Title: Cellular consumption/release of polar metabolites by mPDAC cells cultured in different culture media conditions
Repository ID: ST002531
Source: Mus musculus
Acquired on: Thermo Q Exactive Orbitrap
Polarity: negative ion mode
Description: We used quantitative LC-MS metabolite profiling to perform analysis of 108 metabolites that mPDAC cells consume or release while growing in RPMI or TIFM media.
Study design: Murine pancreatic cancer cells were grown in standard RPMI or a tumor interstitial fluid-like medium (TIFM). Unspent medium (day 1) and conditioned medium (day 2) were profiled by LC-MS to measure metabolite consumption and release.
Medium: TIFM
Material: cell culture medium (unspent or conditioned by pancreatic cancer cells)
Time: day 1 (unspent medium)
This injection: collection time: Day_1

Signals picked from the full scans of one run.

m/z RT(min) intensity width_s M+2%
96.971 4.66 4.8e5 16 -
103.041 4.74 5.0e5 13 -
75.009 4.74 4.0e5 15 -
104.000 4.78 1.4e6 21 -
227.999 4.80 3.0e5 15 4
100.987 4.82 4.7e5 12 -
94.981 4.84 4.3e6 11 -
116.929 4.84 6.4e5 8 -
87.009 4.88 1.2e6 13 -
110.977 4.92 3.7e5 5 -
116.929 4.96 6.6e5 5 -
110.977 5.00 6.4e5 6 5
84.010 5.02 9.0e5 21 -
116.929 5.02 6.3e5 7 -
96.971 5.04 4.8e5 25 -
115.071 5.06 2.8e5 5 -
100.986 5.10 4.6e5 14 -
96.971 5.10 4.1e5 8 -
104.000 5.12 1.3e6 6 -
235.956 5.12 2.5e5 17 -
112.053 5.16 2.2e6 14 -
115.071 5.16 5.3e5 11 -
94.981 5.18 5.0e6 12 -
218.105 5.18 1.6e6 17 1
227.136 5.18 2.8e5 17 -
100.987 5.20 4.1e5 11 -
104.000 5.22 1.4e6 12 -
84.010 5.24 1.0e6 16 -
327.027 5.40 5.1e5 11 30
164.073 5.44 4.4e6 17 -
84.010 5.44 1.1e6 10 -
408.145 5.46 5.8e5 16 4
130.052 5.46 3.8e5 16 -
111.021 5.48 2.8e6 17 -
243.064 5.50 4.1e6 17 1
306.061 5.50 9.6e5 14 3
94.981 5.56 5.2e6 27 -
104.000 5.56 1.4e6 14 -
116.930 5.70 6.7e5 37 -
94.981 5.72 5.4e6 12 -
194.908 5.72 2.3e6 153 -
104.000 5.72 1.4e6 11 -
148.072 5.74 1.6e6 11 -
142.052 5.74 1.3e6 8 -
272.885 5.74 5.6e5 154 -
322.039 5.74 3.1e5 12 -
94.051 5.76 1.8e6 13 -
172.959 5.76 1.1e6 38 -
120.048 5.76 2.6e5 16 -
103.041 5.82 1.6e6 17 -
107.054 5.82 1.3e6 16 -
94.981 5.87 5.6e6 5 -
100.986 5.87 4.6e5 15 -
135.032 5.89 1.0e7 18 -
96.971 5.89 4.8e5 55 -
157.015 5.89 2.7e5 19 -
293.054 5.89 2.6e5 13 -
89.025 5.93 2.7e6 5 -
140.049 5.93 4.7e5 15 -
84.010 5.99 1.2e6 40 -
100.986 5.99 4.3e5 33 -
92.035 6.07 2.3e7 4 -
304.055 6.07 2.8e5 13 -
270.978 6.07 2.7e5 13 -
288.988 6.09 4.5e5 13 -
94.981 6.11 6.0e6 27 -
89.025 6.15 6.5e7 19 1
115.022 6.15 2.7e5 18 -
224.024 6.15 2.5e5 6 -
92.035 6.17 4.6e7 11 -
130.088 6.17 1.8e7 15 -
190.054 6.17 8.3e6 13 1
187.044 6.17 6.7e6 14 2
193.064 6.17 2.6e6 13 -
189.057 6.17 1.8e6 14 14
186.047 6.17 1.6e6 13 25
192.067 6.17 6.1e5 13 -
89.028 6.19 5.6e5 13 59
89.023 6.19 3.7e5 19 -
91.032 6.21 6.4e5 17 -
92.035 6.23 4.4e7 11 -
89.022 6.23 5.6e5 18 -
146.967 6.33 2.4e6 7 -
123.990 6.41 7.9e5 11 -
313.934 6.41 4.2e5 26 -
235.956 6.51 3.4e6 30 -
236.955 6.51 3.2e5 33 -
96.971 6.53 4.8e5 12 -
100.986 6.55 4.5e5 8 -
130.088 6.61 8.9e6 13 -
94.981 6.61 6.2e6 13 -
178.074 6.67 1.7e6 13 -
271.064 6.69 7.4e5 18 -
116.073 6.69 5.9e5 13 -
100.986 6.69 4.8e5 14 -
267.076 6.71 2.5e6 15 1
330.072 6.71 2.6e5 15 -
94.981 6.74 6.3e6 19 -
96.971 6.74 4.8e5 8 -
104.000 6.84 1.5e6 44 -
322.012 6.84 4.6e5 15 13
148.045 6.88 3.7e6 18 4
84.010 6.92 1.8e6 39 -
203.084 6.92 1.1e6 18 -
96.971 6.92 4.1e5 13 -
94.981 6.96 4.9e6 5 -
133.053 7.02 1.6e7 13 -
128.036 7.02 1.1e7 13 -
91.004 7.04 2.2e6 6 -
132.050 7.06 5.4e5 13 -
155.011 7.10 1.9e6 29 -
194.908 7.10 1.8e6 79 -
84.010 7.10 1.6e6 16 -
111.021 7.10 2.9e5 32 -
132.050 7.18 8.6e5 13 -
242.080 7.18 2.7e5 16 -
262.097 7.20 3.2e5 14 -
133.053 7.22 2.7e7 16 1
128.036 7.22 1.8e7 16 1
307.020 7.24 2.2e6 30 -
302.003 7.24 1.4e6 30 -
84.010 7.28 1.6e6 5 -
91.004 7.30 6.9e6 12 -
91.004 7.38 9.3e6 13 1
140.987 7.38 7.7e5 30 -
187.074 7.38 6.8e5 8 -
195.908 7.38 2.7e5 79 -
218.965 7.42 5.1e5 14 -
239.062 7.42 4.5e5 8 -
94.981 7.46 4.6e6 11 -
197.105 7.48 2.5e5 19 -
104.000 7.50 1.4e6 7 -
272.885 7.50 4.1e5 74 -
232.927 7.58 4.5e5 37 -
100.986 7.58 4.1e5 8 -
104.000 7.60 1.5e6 7 -
290.039 7.66 3.0e5 13 -
116.073 7.68 7.0e6 12 -
235.956 7.68 6.2e5 38 -
121.089 7.68 2.4e5 12 -
96.971 7.70 4.8e5 12 -
95.981 7.76 2.9e5 24 -
151.027 7.80 1.5e7 13 -
303.062 7.80 6.1e5 11 -
324.994 7.82 2.9e5 16 9
214.024 7.84 2.7e5 19 -
100.986 7.88 4.8e5 11 -
172.959 7.92 3.5e6 41 -
173.959 7.94 3.4e5 40 -
84.010 8.00 2.3e6 7 -
104.000 8.00 1.7e6 11 -
181.102 8.00 5.3e5 11 -
119.074 8.02 2.5e6 12 -
156.079 8.04 5.6e7 5 -
114.057 8.04 4.4e6 11 -
271.143 8.04 3.1e5 9 -
156.086 8.14 6.2e5 16 -
260.054 8.16 1.9e6 20 -
199.085 8.16 4.7e5 13 -
399.130 8.16 2.7e5 19 -
156.079 8.18 1.3e8 12 1
321.152 8.18 6.5e7 13 2
320.156 8.18 1.5e7 13 -
155.076 8.18 3.9e6 14 -
192.056 8.18 3.7e6 18 -
313.166 8.18 1.7e6 14 -
194.053 8.18 1.2e6 18 -
486.224 8.18 9.9e5 12 -
337.155 8.18 7.1e5 14 -
178.061 8.18 7.1e5 19 -
485.228 8.18 5.5e5 11 -
259.057 8.18 5.3e5 19 -
478.238 8.18 4.8e5 11 -
202.085 8.18 4.7e5 15 -
92.035 8.18 4.5e5 19 -
105.039 8.18 3.4e5 14 -
425.126 8.18 3.2e5 16 -
216.046 8.18 2.8e5 25 -
74.024 8.18 2.8e5 9 -
218.054 8.18 2.6e5 22 -
319.152 8.20 9.7e5 14 -
256.005 8.20 3.8e5 19 -
138.068 8.20 3.6e5 13 -
181.079 8.20 2.9e5 18 -
219.075 8.22 1.6e6 18 -
182.076 8.22 1.1e6 19 -
270.092 8.24 2.3e6 12 -
180.068 8.24 1.9e6 15 -
156.074 8.24 1.6e6 11 -
156.099 8.24 3.6e5 8 -
156.063 8.24 2.5e5 13 -
94.981 8.26 1.1e7 30 -
105.020 8.26 8.0e5 13 -
269.096 8.26 6.5e5 11 -
262.107 8.26 2.4e5 14 -
104.000 8.30 1.6e6 7 -
170.998 8.30 4.5e5 56 -
96.978 8.30 3.4e5 80 -
76.971 8.30 2.9e5 30 -
227.080 8.30 2.8e5 11 -
116.929 8.32 6.0e5 123 -
156.087 8.34 3.6e5 14 -
94.981 8.36 1.1e7 7 -
172.959 8.36 4.2e6 6 -
338.032 8.36 1.2e6 17 6
194.908 8.36 1.1e6 36 -
337.036 8.36 2.9e5 17 -
172.959 8.45 6.4e6 6 -
84.010 8.45 2.5e6 12 -
94.981 8.47 1.1e7 8 -
222.100 8.47 5.8e5 12 -
95.981 8.47 4.5e5 46 -
173.959 8.51 6.1e5 32 -
172.959 8.57 6.5e6 12 -
235.956 8.57 5.3e5 30 -
154.949 8.57 4.8e5 30 -
84.010 8.59 2.5e6 8 -
181.083 8.59 2.4e5 11 -
182.086 8.61 5.3e6 11 -
94.981 8.65 1.1e7 13 -
139.044 8.65 4.1e5 12 -
232.927 8.67 9.4e5 29 -
76.971 8.67 3.1e5 7 -
343.024 8.69 2.9e5 11 13
169.057 8.71 4.7e5 12 -
174.956 8.71 4.0e5 32 -
104.000 8.73 1.5e6 23 -
297.088 8.73 5.7e5 11 -
100.986 8.75 4.7e5 27 -
310.905 8.75 3.9e5 24 -
76.971 8.75 2.9e5 10 -
167.023 8.79 5.9e5 11 -
78.920 8.81 9.2e5 5 -
236.006 8.81 2.4e5 11 -
94.981 8.85 1.0e7 7 -
96.971 8.87 4.3e6 4 -
84.010 8.87 2.8e6 19 -
80.917 8.87 1.3e6 12 -
78.919 8.87 1.2e6 8 -
140.920 8.87 7.2e5 10 -
142.918 8.87 7.2e5 11 -
330.864 8.87 6.4e5 12 107
255.884 8.87 3.6e5 13 -
254.884 8.89 4.0e6 12 -
252.886 8.89 3.7e6 12 -
253.886 8.89 3.3e5 12 -
256.881 8.89 2.4e5 12 -
98.968 8.93 8.1e6 5 -
238.963 8.95 2.8e5 10 -
236.965 8.97 3.0e5 10 -
96.970 8.99 8.0e7 6 -
286.914 8.99 3.2e6 20 -
287.914 8.99 4.7e5 20 -
268.903 8.99 4.0e5 12 -
364.892 8.99 2.9e5 20 52
209.936 9.01 2.5e6 19 36
288.911 9.01 1.4e6 19 -
192.056 9.01 6.5e5 18 -
212.930 9.01 5.3e5 20 -
260.054 9.01 2.8e5 11 -
208.936 9.03 2.6e7 19 -
210.933 9.03 1.1e7 19 -
157.038 9.03 9.9e6 11 1
193.015 9.03 2.6e6 10 32
130.958 9.03 1.9e6 18 -
132.955 9.03 6.7e5 18 -
217.050 9.03 3.4e5 11 -
98.968 9.05 4.4e7 7 -
96.979 9.05 2.8e5 13 -
312.911 9.07 1.3e6 12 44
330.922 9.09 1.7e6 11 47
96.967 9.09 9.8e5 11 -
96.973 9.09 8.4e5 17 -
128.893 9.09 4.8e5 11 -
92.929 9.11 6.7e5 13 -
329.925 9.11 4.7e5 11 -
100.972 9.11 2.6e5 15 -
96.970 9.13 1.5e8 14 36
128.036 9.13 1.4e6 15 -
130.890 9.13 6.2e5 11 46
252.943 9.13 3.9e5 8 -
117.020 9.13 3.4e5 12 -
72.944 9.13 3.2e5 8 -
311.915 9.13 2.9e5 12 -
198.956 9.13 2.8e5 28 -
258.923 9.13 2.4e5 11 -
133.053 9.15 8.1e5 15 -
94.926 9.15 4.9e5 12 -
96.961 9.17 4.5e5 5 -
96.980 9.17 3.2e5 6 -
150.032 9.19 3.5e5 13 -
134.896 9.21 1.2e6 21 -
319.009 9.21 8.8e5 7 31
195.813 9.21 4.7e5 24 -
210.101 9.21 4.1e5 7 -
132.869 9.21 3.8e5 25 -
136.893 9.21 3.7e5 23 -
134.866 9.21 2.6e5 26 -
215.035 9.23 5.4e7 20 34
221.055 9.23 7.2e6 18 -
223.052 9.23 2.3e6 18 -
197.810 9.23 6.1e5 24 -
199.807 9.23 3.9e5 23 -
220.051 9.23 2.8e5 21 -
94.981 9.25 1.0e7 11 -
293.012 9.29 3.1e5 13 -
94.981 9.33 1.2e7 7 -
98.968 9.35 1.1e7 11 -
118.052 9.37 7.8e6 13 1
122.065 9.37 4.8e5 13 -
96.971 9.39 2.1e7 6 -
215.026 9.39 2.5e5 19 -
154.063 9.43 5.5e6 15 1
88.041 9.43 2.6e6 4 -
89.025 9.43 1.6e6 11 -
298.117 9.43 1.0e6 13 -
205.037 9.43 3.3e5 14 -
160.084 9.45 1.5e6 14 -
101.025 9.47 9.1e5 5 -
334.128 9.47 8.4e5 14 2
84.010 9.49 3.0e6 24 -
318.099 9.49 1.8e6 13 2
171.008 9.49 8.7e5 12 -
340.149 9.49 4.0e5 14 -
299.159 9.49 3.1e5 12 -
88.041 9.51 1.5e7 6 -
104.000 9.51 1.4e6 46 -
129.020 9.51 3.7e5 13 -
89.025 9.53 2.2e6 6 -
130.063 9.55 1.7e7 13 -
76.971 9.57 3.2e5 28 -
88.041 9.59 1.8e7 9 -
310.128 9.59 1.2e6 14 -
373.129 9.59 7.4e5 21 3
91.051 9.60 7.1e5 11 -
367.108 9.62 3.4e6 21 3
366.112 9.62 7.8e5 22 -
170.059 9.62 2.7e5 14 -
283.116 9.64 3.2e5 14 -
179.058 9.66 7.3e6 22 1
101.025 9.66 1.8e6 18 -
71.014 9.66 8.9e5 14 -
283.032 9.66 4.5e5 20 -
365.143 9.66 3.9e5 12 -
118.042 9.66 2.9e5 26 -
89.025 9.68 3.2e6 15 1
113.025 9.68 2.1e6 24 -
119.036 9.68 1.7e6 21 -
359.123 9.68 1.5e6 12 3
143.036 9.68 1.0e6 24 2
242.054 9.68 9.5e5 26 -
185.078 9.68 8.5e5 21 -
92.035 9.68 4.3e5 26 -
149.047 9.68 3.4e5 24 -
547.173 9.68 3.3e5 14 9
361.010 9.68 2.9e5 14 -
205.054 9.68 2.5e5 32 -
145.063 9.70 3.5e6 4 -
161.047 9.70 1.8e6 25 1
131.036 9.70 4.4e5 24 -
124.008 9.74 1.1e7 5 -
167.067 9.74 8.5e5 13 -
325.128 9.76 2.0e6 9 2
346.059 9.76 3.6e5 11 -
94.981 9.78 1.4e7 14 -
330.145 9.78 6.2e5 9 -
331.148 9.78 2.8e5 8 -
307.077 9.80 5.5e5 21 -
310.094 9.80 4.2e5 11 -
76.971 9.80 3.8e5 14 -
124.003 9.80 2.9e5 6 -
304.073 9.82 3.4e6 12 3
271.006 9.82 3.5e5 25 -
165.021 9.84 2.7e5 14 -
145.063 9.86 1.8e7 13 -
150.080 9.86 5.7e6 13 -
270.079 9.86 4.0e5 12 -
127.052 9.86 3.1e5 14 -
124.014 9.88 2.6e5 13 -
124.003 9.90 4.0e5 12 -
124.004 9.90 3.2e5 7 -
125.008 9.90 2.6e5 19 -
124.008 9.94 5.5e7 19 2
94.981 9.94 1.3e7 15 -
249.024 9.96 1.6e6 15 -
129.008 9.96 6.7e5 18 -
95.981 9.96 5.7e5 58 -
79.958 9.96 4.7e5 19 -
127.012 9.98 1.5e7 18 -
252.028 9.98 9.0e5 15 -
131.047 10.00 2.5e6 14 -
124.012 10.00 2.4e5 20 -
135.061 10.02 4.1e5 15 -
84.010 10.06 3.0e6 7 -
98.968 10.08 1.1e6 18 -
195.082 10.10 5.6e6 11 -
188.058 10.10 2.8e6 11 1
167.067 10.10 1.0e6 12 -
297.975 10.14 2.9e6 15 -
300.979 10.14 9.0e5 14 -
